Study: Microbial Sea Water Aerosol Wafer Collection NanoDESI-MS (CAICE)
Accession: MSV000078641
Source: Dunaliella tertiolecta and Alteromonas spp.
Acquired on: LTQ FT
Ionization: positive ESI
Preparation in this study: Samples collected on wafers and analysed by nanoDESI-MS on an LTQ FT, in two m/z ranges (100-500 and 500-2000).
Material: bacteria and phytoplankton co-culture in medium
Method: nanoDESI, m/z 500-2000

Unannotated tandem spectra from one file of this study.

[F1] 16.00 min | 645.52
strong (>30%): 459.29 586.53 587.52 626.57 627.54
medium (5-30%): 557.47 585.46 588.54 599.68 628.48
weak (<5%): 577.27 584.45

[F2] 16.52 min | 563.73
strong (>30%): 505.38 544.46 545.39
medium (5-30%): 393.27 394.27 429.36 447.41 475.50 487.37 501.37 503.37 504.41 506.42
weak (<5%): 389.36 546.45

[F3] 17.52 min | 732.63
strong (>30%): 663.31 713.59
medium (5-30%): 673.45
weak (<5%): 671.55

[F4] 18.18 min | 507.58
strong (>30%): 381.23 421.24 448.36 449.37 489.36
medium (5-30%): 243.18 382.22 439.32 446.27 447.38 450.32 463.32 488.32 490.37
weak (<5%): 349.27 408.27 475.32

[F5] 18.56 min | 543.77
strong (>30%): 485.36 499.41 525.39 526.47
medium (5-30%): 475.36 483.37 497.46 498.46 500.41 501.41 524.41
weak (<5%): 484.45

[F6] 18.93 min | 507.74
strong (>30%): 381.15 421.27 449.35 489.39
medium (5-30%): 243.14 287.18 382.31 407.27 419.28 422.32 446.28 447.32 448.38 450.32 461.31 463.32 488.40 490.37

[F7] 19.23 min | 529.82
strong (>30%): 361.18 471.41 485.40 511.39 512.45
medium (5-30%): 319.18 469.40 472.36 483.45 484.32 487.35 510.36

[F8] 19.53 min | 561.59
strong (>30%): 393.27 503.41 543.43
medium (5-30%): 394.32 473.37 501.42 502.46 517.36 542.37 544.45
weak (<5%): 461.45 493.32 499.41 515.50

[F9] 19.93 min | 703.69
strong (>30%): 644.56 645.48 684.55 685.50
medium (5-30%): 643.54 686.58
weak (<5%): 641.55 642.64
